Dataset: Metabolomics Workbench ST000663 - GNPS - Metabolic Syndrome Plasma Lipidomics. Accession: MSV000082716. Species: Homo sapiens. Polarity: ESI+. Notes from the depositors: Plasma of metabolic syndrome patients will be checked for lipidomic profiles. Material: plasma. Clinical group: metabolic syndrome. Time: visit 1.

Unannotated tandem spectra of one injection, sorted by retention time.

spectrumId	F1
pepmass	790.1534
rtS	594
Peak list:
772.7585|100 / 492.5152|64 / 490.4971|63 / 184.0705|32 /
772.7292|19 / 185.0739|17 / 772.7007|13 / 447.4215|10 /
772.7910|6 / 254.2838|4

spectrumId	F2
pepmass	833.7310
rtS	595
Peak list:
833.7269|100 / 547.4698|14 / 521.4557|12 / 59.0626|12 /
573.4860|11 / 575.5009|10 / 519.4405|6 / 601.5178|5 /
545.4547|5 / 601.5418|3 / 536.4758|2 / 263.2425|1 /
603.5257|1 / 578.5172|1

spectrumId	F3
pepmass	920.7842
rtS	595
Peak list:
574.4908|100 / 903.7296|94 / 575.4932|88 / 623.4974|53 /
599.5023|47 / 573.4817|41 / 597.4860|39 / 625.5143|31 /
649.5084|25 / 622.4920|23 / 598.4877|23 / 647.4940|18 /
648.5044|17 / 601.5075|17

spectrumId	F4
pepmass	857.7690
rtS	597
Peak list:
560.4769|100 / 562.4895|94 / 840.7169|90 / 600.5054|72 /
598.4908|64 / 559.4719|57 / 561.4874|48 / 597.4909|29 /
576.5077|25 / 599.5027|25 / 586.4940|22 / 572.4747|16 /
575.5035|15 / 558.4612|14

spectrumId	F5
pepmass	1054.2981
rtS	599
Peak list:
1054.2950|100 / 355.0699|11 / 184.0734|11 / 429.0836|6 /
281.0492|5 / 503.1014|5 / 446.3624|4 / 185.0775|3 /
221.0845|2 / 295.1102|2 / 299.0611|2 / 341.0159|2 /
1018.8994|1 / 797.6790|1

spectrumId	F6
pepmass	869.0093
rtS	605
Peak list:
523.4715|100 / 595.4727|30 / 623.5026|24 / 851.7124|20 /
601.5182|11 / 547.4730|8 / 311.2379|7 / 549.4906|6 /
313.2741|4 / 599.4984|4 / 521.4559|4 / 293.2285|4 /
597.4908|4 / 603.5270|3

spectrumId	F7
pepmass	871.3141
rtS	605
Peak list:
573.4879|100 / 575.5034|85 / 597.4882|67 / 599.5029|48 /
853.7285|46 / 571.4733|20 / 601.5184|9 / 835.7151|7 /
261.2225|7 / 337.2751|4 / 574.4929|3 / 263.2386|3 /
576.5088|3 / 313.2744|3

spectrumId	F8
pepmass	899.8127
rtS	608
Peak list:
882.7525|100 / 601.5112|89 / 602.5146|84 / 600.5012|67 /
599.4949|58 / 603.5232|46 / 604.5269|35 / 598.4911|18 /
597.4863|10 / 577.5084|9 / 626.5156|9 / 576.5027|9 /
625.5076|9 / 864.7346|8

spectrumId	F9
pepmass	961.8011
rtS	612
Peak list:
961.8058|100 / 901.6804|88 / 879.7332|13 / 902.7120|7 /
917.6533|7 / 901.7539|5 / 587.5176|5 / 88.1135|4 /
575.5063|4 / 944.8198|4 / 549.4846|3 / 132.1385|3 /
632.6381|3 / 944.7784|3

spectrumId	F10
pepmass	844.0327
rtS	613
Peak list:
544.5394|100 / 523.4720|78 / 756.5496|71 / 572.4741|41 /
549.4957|20

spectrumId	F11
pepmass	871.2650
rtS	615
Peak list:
551.5062|100 / 597.4913|97 / 599.5054|85 / 523.4677|61 /
575.5058|57 / 603.5321|50 / 853.7413|49 / 549.4862|44 /
573.4827|40 / 835.7358|31 / 571.4635|22 / 535.4662|19 /
577.5298|18 / 313.2805|15

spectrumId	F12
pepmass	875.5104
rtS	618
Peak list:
577.5087|100 / 601.5084|88 / 576.5052|81 / 575.4962|55 /
600.5047|54 / 857.7510|46 / 578.5164|36 / 579.5231|31 /
574.4881|28 / 602.5172|26 / 603.5258|16 / 858.7468|14 /
573.4879|8 / 599.5004|8

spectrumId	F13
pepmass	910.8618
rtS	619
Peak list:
589.5177|100 / 893.7526|48 / 625.5192|30 / 563.5052|27 /
611.5040|26 / 892.8421|24 / 601.5127|21 / 613.5220|19 /
623.5027|17 / 637.5150|15 / 599.5001|15 / 591.5334|12 /
575.5020|11 / 603.5302|11

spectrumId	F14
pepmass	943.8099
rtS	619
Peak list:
88.1134|100 / 89.1164|9 / 940.8124|2

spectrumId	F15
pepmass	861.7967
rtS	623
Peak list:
564.5029|100 / 562.4890|77 / 588.5060|75 / 576.5048|57 /
602.5206|55 / 563.5020|51 / 561.4858|45 / 587.4984|36 /
575.5012|34 / 604.5375|31 / 844.7436|25 / 590.5225|24 /
601.5186|22 / 574.4936|19

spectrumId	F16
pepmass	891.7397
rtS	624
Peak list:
891.7391|100 / 575.4997|13 / 589.5188|12 / 59.0622|7 /
577.5118|7 / 599.5119|6 / 549.4905|4 / 874.7534|3 /
587.5059|3 / 611.4974|2 / 601.5066|2 / 601.5308|2 /
874.7889|1 / 587.5321|1

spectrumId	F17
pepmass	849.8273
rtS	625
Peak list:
576.5055|100 / 575.5027|72 / 550.4905|71 / 578.5212|56 /
552.5058|56 / 549.4875|49 / 551.5028|37 / 577.5179|34 /
604.5374|18 / 832.7461|8 / 603.5343|7 / 847.0361|4 /
313.2744|3 / 239.2374|3

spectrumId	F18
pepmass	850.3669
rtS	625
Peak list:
576.5060|100 / 550.4902|48 / 575.5021|45 / 578.5212|35 /
552.5060|34 / 549.4871|25 / 577.5150|22 / 551.5015|21 /
604.5365|9 / 603.5314|3 / 832.7461|3 / 553.5084|2

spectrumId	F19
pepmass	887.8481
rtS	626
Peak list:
601.5148|100 / 590.5232|88 / 869.8457|87 / 575.5007|82 /
577.5172|82 / 588.5063|60 / 603.5314|55 / 870.7592|52 /
589.5188|47 / 600.5004|47 / 602.5234|43 / 614.5219|35 /
592.5407|32 / 587.4998|30

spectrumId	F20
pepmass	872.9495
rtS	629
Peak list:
575.5014|100 / 599.4987|65 / 855.7470|38 / 573.4871|29 /
601.5210|26 / 577.5176|22 / 551.5025|17 / 605.5446|5 /
618.6196|5 / 603.5392|4 / 313.2802|4 / 339.2863|4 /
313.2654|4 / 837.7519|4

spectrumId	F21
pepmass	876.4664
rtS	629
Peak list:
602.5208|100 / 576.5053|90 / 578.5204|83 / 577.5158|49 /
575.5019|45 / 601.5175|42 / 603.5261|15 / 858.7601|14 /
604.5349|10 / 579.5241|8 / 263.2372|3 / 859.7631|3 /
840.7502|2 / 265.2513|2

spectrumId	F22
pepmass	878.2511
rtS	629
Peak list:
578.5170|100 / 577.5107|96 / 603.5239|87 / 604.5283|84 /
579.5253|74 / 580.5276|64 / 576.5048|49 / 602.5214|41 /
860.7681|20 / 575.4998|13 / 606.5430|10 / 601.5174|9 /
605.5411|9 / 842.7567|4

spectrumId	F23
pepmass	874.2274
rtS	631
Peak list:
601.5181|100 / 577.5162|99 / 575.4995|93 / 857.7550|12 /
603.5302|11 / 573.4874|6 / 576.5057|5 / 551.5039|4 /
579.5338|3 / 263.2367|3 / 313.2721|3 / 600.5062|2 /
339.2897|2 / 839.7514|2

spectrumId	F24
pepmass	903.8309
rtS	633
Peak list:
604.5300|100 / 603.5238|91 / 605.5393|62 / 602.5208|56 /
886.7825|53 / 606.5444|51 / 579.5236|32 / 601.5115|29 /
629.5428|29 / 630.5465|25 / 578.5209|24 / 580.5272|22 /
577.5161|14 / 628.5397|13

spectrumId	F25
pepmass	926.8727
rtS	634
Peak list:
627.5316|100 / 909.7868|89 / 577.5168|86 / 653.5477|80 /
603.5324|61 / 629.5479|37 / 625.5168|29 / 601.5171|15 /
315.2683|14 / 891.7764|12 / 339.2893|9 / 297.2577|6 /
289.2526|6 / 575.5013|6

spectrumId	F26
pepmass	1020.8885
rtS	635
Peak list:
1020.8848|100 / 1003.7114|44 / 960.7346|39 / 960.7651|17 /
88.1136|16 / 850.7656|12 / 551.5099|9 / 603.5726|8 /
1003.6800|8 / 1003.8240|8 / 631.5710|6 / 1003.6451|5 /
961.7108|5 / 881.7876|4

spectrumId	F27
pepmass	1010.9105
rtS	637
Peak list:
1010.9013|100 / 102.1282|37 / 876.7900|15 / 876.8257|12 /
603.5208|10 / 577.5060|8 / 578.5285|2 / 876.7639|2

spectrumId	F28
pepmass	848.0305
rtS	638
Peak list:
573.4931|100 / 576.5127|84 / 550.4882|82 / 549.5197|82 /
760.5856|77 / 574.4982|67 / 548.4686|65 / 548.5659|49 /
184.0786|28 / 830.7272|20

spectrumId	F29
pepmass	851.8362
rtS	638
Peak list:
578.5203|100 / 552.5051|62 / 577.5173|58 / 551.5018|38 /
550.4889|6 / 580.5359|4 / 549.4836|4 / 606.5529|2 /
579.5313|2 / 834.7593|2

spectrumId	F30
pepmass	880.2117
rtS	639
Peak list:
579.5242|100 / 580.5279|78 / 605.5403|63 / 578.5205|57 /
606.5438|55 / 604.5370|30 / 577.5161|17 / 603.5330|7 /
862.7820|6 / 581.5378|4 / 582.5417|3 / 576.5054|2

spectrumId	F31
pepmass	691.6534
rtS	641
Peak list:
370.3545|100 / 369.3513|78 / 161.1328|3 / 147.1168|3 /
135.1167|2 / 674.5923|2

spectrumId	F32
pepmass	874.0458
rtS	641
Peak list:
576.5015|100 / 600.5109|85 / 575.5022|65 / 574.5826|49 /
599.4978|37 / 574.4850|36 / 602.5236|31 / 856.8312|26 /
573.4912|18 / 856.7253|14 / 577.5269|13 / 591.5225|12 /
252.2694|12 / 591.5435|11

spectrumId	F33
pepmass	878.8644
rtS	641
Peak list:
579.5242|100 / 578.5211|95 / 605.5404|74 / 604.5371|62 /
577.5151|41 / 603.5325|17 / 576.5059|11 / 580.5349|10 /
581.5394|10 / 861.7787|6 / 575.5015|3 / 607.5563|3 /
606.5527|2 / 875.9840|2

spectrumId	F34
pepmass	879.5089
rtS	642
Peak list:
579.5242|100 / 578.5194|89 / 605.5388|71 / 604.5364|54 /
577.5135|40 / 580.5302|18 / 603.5330|13 / 576.5062|10 /
581.5351|9 / 606.5447|8 / 861.7828|5 / 575.5020|3 /
607.5538|3

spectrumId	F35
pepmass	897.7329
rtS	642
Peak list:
578.5259|100 / 580.5594|40 / 184.0734|34 / 579.5209|30 /
578.5073|20

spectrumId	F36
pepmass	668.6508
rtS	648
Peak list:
370.3552|100 / 371.3583|70 / 369.3513|42 / 161.1322|3 /
147.1166|3 / 162.1350|2

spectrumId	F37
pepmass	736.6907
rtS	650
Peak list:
88.1141|100 / 701.5714|97 / 369.3472|64 / 736.6872|62 /
719.5963|59 / 431.2773|27 / 179.0000|18 / 449.2942|13 /
629.2637|13 / 719.5302|8 / 370.3535|8 / 368.1893|8 /
184.0724|7 / 161.1298|5

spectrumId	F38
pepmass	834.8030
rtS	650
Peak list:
561.5257|100 / 537.5280|76 / 774.5814|51 / 563.5333|38 /
535.5038|20 / 575.5104|18 / 589.5540|16 / 577.5211|13 /
817.7834|13 / 549.5084|13 / 346.2180|11 / 345.2026|9 /
184.0684|8 / 537.4942|4

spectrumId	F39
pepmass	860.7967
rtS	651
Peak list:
860.8022|100 / 563.5381|87 / 587.5339|66 / 561.5248|45 /
843.7735|22 / 575.5013|16 / 579.5378|11 / 601.5078|9 /
759.5622|8 / 589.5601|8 / 603.5273|7 / 577.5145|5 /
565.5410|5 / 601.5288|5

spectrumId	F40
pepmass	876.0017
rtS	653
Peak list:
602.5187|100 / 576.5036|83 / 578.5204|66 / 575.5027|38 /
577.5194|32 / 601.5242|31 / 858.7643|26 / 604.5339|10 /
788.6254|8 / 577.5582|4 / 603.5427|4 / 857.7116|3 /
339.2833|2 / 857.7284|2

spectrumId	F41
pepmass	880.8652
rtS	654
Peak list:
607.5569|100 / 579.5264|94 / 606.5523|75 / 578.5209|71 /
581.5402|69 / 580.5362|68 / 577.5171|24 / 605.5480|22 /
551.5004|11 / 863.7913|4 / 877.9935|3

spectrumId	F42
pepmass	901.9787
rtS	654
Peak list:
602.5190|100 / 604.5332|53 / 601.5155|46 / 884.7729|36 /
602.6219|35 / 603.5346|32 / 579.5356|15 / 606.5510|14 /
884.8918|12 / 607.5524|12 / 600.5016|10 / 578.5486|10 /
580.5377|8 / 578.5035|8

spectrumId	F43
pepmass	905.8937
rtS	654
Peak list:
606.5508|100 / 604.5363|81 / 605.5484|70 / 603.5328|53 /
632.5677|17 / 608.5673|16 / 578.5212|11 / 607.5649|9 /
631.5635|8 / 888.8049|8 / 577.5165|7 / 902.9199|3 /
576.5044|3 / 265.2527|3

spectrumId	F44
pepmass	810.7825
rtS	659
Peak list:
537.5226|100 / 750.5758|82 / 369.3518|33 / 184.0730|28 /
370.3555|27 / 810.7783|18 / 381.2326|11 / 382.2340|9 /
551.4930|8 / 551.5239|7 / 321.2060|4 / 793.7783|4 /
125.0023|4 / 768.6148|4

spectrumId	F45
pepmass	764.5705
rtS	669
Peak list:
764.5712|100 / 579.5331|26 / 102.1280|12 / 369.3505|5 /
184.0746|4 / 579.5010|2 / 186.0761|1 / 340.2901|1

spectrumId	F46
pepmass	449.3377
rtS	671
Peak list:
59.0629|100 / 449.3401|44 / 330.2195|14

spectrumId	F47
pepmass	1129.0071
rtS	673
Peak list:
1129.0063|100 / 855.7465|21 / 829.7256|12 / 577.5193|11 /
575.5061|10 / 831.7375|6 / 603.5374|6 / 601.5132|5 /
1111.9913|4 / 573.4835|4 / 520.3331|3 / 599.4970|3 /
827.7071|2 / 551.5168|2

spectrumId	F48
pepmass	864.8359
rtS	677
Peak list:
591.5692|100 / 565.5512|76 / 864.8278|67 / 563.5370|31 /
577.5161|19 / 847.7983|12 / 593.5840|9 / 619.6006|8 /
847.8207|6 / 579.5342|4 / 605.5493|3

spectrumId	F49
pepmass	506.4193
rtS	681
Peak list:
116.1447|100 / 88.1127|18 / 359.9952|7 / 102.1241|5 /
102.1316|5

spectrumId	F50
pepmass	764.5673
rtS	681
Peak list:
579.5385|100 / 102.1277|29 / 327.2959|7 / 328.9550|3

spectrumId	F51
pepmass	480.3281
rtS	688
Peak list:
88.1135|100 / 89.1170|41 / 223.0659|12 / 102.1297|12 /
281.0564|10 / 480.3277|8 / 225.0468|5 / 372.9615|5 /
463.1432|4 / 445.3787|4 / 149.0510|4

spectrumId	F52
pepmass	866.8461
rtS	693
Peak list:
579.5355|100 / 593.5858|65 / 565.5543|24 / 621.6240|9 /
806.5746|7 / 849.8352|7 / 551.5022|7 / 808.5994|6 /
849.8107|4 / 849.8575|3 / 369.3464|3

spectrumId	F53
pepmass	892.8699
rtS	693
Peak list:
619.6030|100 / 892.8613|94 / 593.5851|70 / 857.7051|24 /
591.5728|19 / 875.8480|18 / 845.6697|15 / 621.6171|14 /
827.6677|14 / 577.5170|12 / 647.6356|10 / 875.7138|9 /
605.5500|6 / 369.3474|4

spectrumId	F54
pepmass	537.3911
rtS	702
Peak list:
537.3907|100 / 281.0468|11 / 282.0518|8 / 300.0660|6 /
504.1148|5 / 147.0644|4 / 417.1495|4 / 520.1182|3 /
458.9631|3 / 504.1023|1 / 417.1827|1 / 305.0312|1 /
149.0461|1

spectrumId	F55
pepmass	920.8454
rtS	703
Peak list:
920.8460|100 / 623.5754|93 / 369.3510|20 / 647.6411|15 /
647.5777|8 / 621.5466|6 / 903.8543|6 / 860.6116|5 /
647.6019|5 / 649.5884|5 / 535.4753|4 / 647.5531|4 /
279.2339|3 / 579.5304|3

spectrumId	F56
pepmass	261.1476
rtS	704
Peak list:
98.9751|100 / 99.9798|66 / 178.0044|35 / 160.0000|33 /
158.9965|28 / 141.0344|23 / 160.0384|15 / 159.9711|15 /
143.0858|14 / 141.0085|14 / 160.0112|11 / 159.0296|11 /
140.9892|10 / 219.0618|9

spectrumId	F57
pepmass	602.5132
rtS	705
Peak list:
88.1132|100 / 602.5142|16

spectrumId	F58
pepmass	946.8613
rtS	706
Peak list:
673.6508|100 / 647.6345|95 / 929.8865|24 / 369.3498|22 /
649.5868|22 / 577.5211|18 / 645.6269|8 / 623.5809|6 /
603.5490|4 / 605.5423|4 / 645.5446|4 / 929.8278|3 /
561.4929|3 / 619.6087|3

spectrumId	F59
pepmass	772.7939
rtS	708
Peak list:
772.7888|100 / 755.7609|81 / 475.5189|48 / 492.5492|12 /
184.0722|8 / 643.6342|6 / 111.1170|4 / 298.2760|4 /
97.1021|4 / 571.6203|3 / 125.1310|3 / 305.3201|2 /
279.2245|2 / 293.2485|2

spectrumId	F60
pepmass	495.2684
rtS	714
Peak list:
413.2649|100 / 301.1408|7 / 102.1298|4 / 374.9408|4 /
363.0591|4 / 392.9464|3 / 435.0383|3 / 103.1305|3 /
128.9527|2

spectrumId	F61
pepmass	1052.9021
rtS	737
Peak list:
814.7180|100 / 1052.8986|89 / 635.5023|33 / 579.4398|32 /
1035.8735|22 / 979.8091|4 / 815.7253|2 / 548.4252|2 /
547.4133|2

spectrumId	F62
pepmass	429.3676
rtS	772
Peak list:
429.3713|100 / 383.3285|40 / 165.0914|22 / 369.1925|19 /
102.1281|14 / 88.1133|13 / 368.9772|11 / 205.1213|9 /
368.9366|5 / 383.3523|4 / 341.0179|3 / 221.0041|2 /
89.1142|2 / 369.0572|1

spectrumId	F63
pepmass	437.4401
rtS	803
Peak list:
256.9636|100 / 274.9749|30 / 88.1129|27 / 377.2028|20 /
377.2485|15 / 317.0197|12 / 377.0092|12 / 420.3217|11 /
149.0223|9 / 420.3109|8 / 150.0281|8 / 377.0334|6 /
316.9822|6 / 59.0623|5

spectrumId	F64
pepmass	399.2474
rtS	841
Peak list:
338.9666|100 / 399.2478|56 / 256.9634|46 / 356.9780|16 /
299.1579|11 / 234.9034|10 / 381.3107|9 / 339.1592|6 /
199.0737|6 / 180.9784|6 / 274.9697|5 / 296.9354|4 /
320.9523|3 / 214.9525|2

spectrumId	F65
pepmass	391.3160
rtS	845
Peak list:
149.0236|100 / 167.0338|12 / 279.1583|7 / 71.0873|3 /
113.1331|2

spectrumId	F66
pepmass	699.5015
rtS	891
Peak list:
699.4937|100 / 601.5176|25 / 579.5338|22 / 120.9653|1

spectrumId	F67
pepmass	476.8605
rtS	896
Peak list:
459.2754|100 / 133.0855|22 / 89.0618|7 / 88.1130|2

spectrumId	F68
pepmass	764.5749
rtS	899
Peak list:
764.5674|100 / 579.5348|33 / 102.1283|13

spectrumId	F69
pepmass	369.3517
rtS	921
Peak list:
266.9795|100 / 369.3511|61 / 164.9539|26 / 182.9650|11 /
192.9583|9 / 309.0488|6 / 311.1316|5 / 249.0399|4 /
352.1977|4 / 309.0191|4 / 88.1127|4 / 327.0778|4 /
161.1315|4 / 178.9589|4

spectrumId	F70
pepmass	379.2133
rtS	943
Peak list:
214.9535|100 / 258.9636|38 / 149.0222|36 / 318.9537|25 /
232.9643|25 / 256.9622|19 / 276.9776|19 / 319.0062|16 /
258.9464|16 / 318.9785|15 / 275.0116|12 / 300.8829|10 /
257.0080|9 / 196.9379|8

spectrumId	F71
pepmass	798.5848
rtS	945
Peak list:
391.2835|100 / 149.0233|21 / 279.1581|11 / 798.5894|10 /
167.0332|7 / 261.1474|4 / 113.1331|2

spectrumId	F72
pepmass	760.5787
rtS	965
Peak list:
760.5817|100 / 184.0728|19 / 355.0702|1 / 185.0759|1 /
505.1079|1 / 283.0487|1 / 429.0855|1

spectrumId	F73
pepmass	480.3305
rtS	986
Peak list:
88.1133|100 / 89.1166|33 / 480.3317|13 / 281.0526|9 /
355.0673|8 / 223.0618|7 / 463.2883|6 / 102.1306|6 /
297.0829|6 / 463.3839|5 / 375.9751|5 / 149.0518|5 /
90.1205|4 / 371.1032|3

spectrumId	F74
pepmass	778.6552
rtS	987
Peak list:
743.6215|100 / 778.6589|84 / 491.3422|23 / 761.6230|22 /
473.3288|16 / 237.0414|13 / 221.0482|12 / 731.5863|10 /
718.3353|7 / 507.3325|6 / 461.2966|6 / 479.3102|5 /
239.0588|5 / 760.6417|4

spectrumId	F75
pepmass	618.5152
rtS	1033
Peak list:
618.5071|100 / 88.1130|33 / 413.2684|20 / 228.2686|16 /
577.3270|9 / 102.1297|5

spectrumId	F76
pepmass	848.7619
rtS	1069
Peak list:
848.7701|100 / 549.4818|30 / 575.5008|26 / 577.5192|19 /
551.4876|5 / 744.4805|3 / 761.5927|2 / 750.7531|2 /
339.2964|2 / 177.1122|1 / 175.1382|1 / 184.0653|1 /
724.7295|1

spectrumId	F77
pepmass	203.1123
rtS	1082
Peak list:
101.0095|100 / 82.9989|61 / 143.0548|51 / 203.1107|41 /
161.0676|39 / 119.0199|31 / 161.0317|30 / 143.0185|28 /
161.0887|16 / 143.0717|14 / 111.0016|8 / 161.9626|6 /
101.9562|6 / 84.0011|5

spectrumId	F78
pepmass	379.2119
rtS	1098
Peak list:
214.9535|100 / 256.9633|26 / 258.9550|22 / 232.9636|21 /
172.9433|14 / 275.0114|14 / 274.9741|10 / 276.9583|9 /
257.0010|7 / 149.0227|7 / 154.9320|5 / 196.9435|4 /
319.0061|4 / 318.9669|3

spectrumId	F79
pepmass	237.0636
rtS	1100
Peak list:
98.9758|100 / 158.9959|53 / 159.0331|23 / 195.0374|14 /
177.0067|13 / 116.9680|10 / 219.0547|9 / 219.0149|6 /
177.0428|6 / 56.9685|6 / 116.9846|5 / 71.9536|4 /
54.9877|4 / 218.9914|3

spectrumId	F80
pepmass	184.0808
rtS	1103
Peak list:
101.0074|100 / 83.0004|74 / 161.0637|35 / 143.0558|30 /
124.0246|29 / 142.0359|23 / 119.0198|19 / 142.0267|10 /
55.0568|2

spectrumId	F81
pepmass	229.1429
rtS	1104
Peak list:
229.1416|100 / 176.1546|71 / 95.0842|39 / 194.1624|32 /
129.0582|31 / 111.0434|31 / 81.0718|24 / 109.1004|24 /
212.1341|23 / 186.8886|21 / 55.0570|20 / 96.0917|17 /
212.0940|17 / 119.0817|17

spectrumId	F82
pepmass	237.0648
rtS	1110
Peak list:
98.9764|100 / 158.9967|55 / 159.0320|29 / 219.0542|20 /
177.0067|20 / 195.0371|13 / 116.9678|12 / 177.0427|8 /
219.0156|7 / 219.0874|7 / 116.9887|6 / 54.9890|6 /
219.0255|4 / 237.0641|3

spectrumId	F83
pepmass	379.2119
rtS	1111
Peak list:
214.9541|100 / 232.9624|31 / 256.9647|24 / 172.9433|17 /
275.0107|11 / 258.9577|9 / 149.0223|9 / 274.9803|9 /
274.9380|9 / 258.9736|8 / 256.9961|8 / 154.9337|8 /
318.9690|7 / 276.9601|6
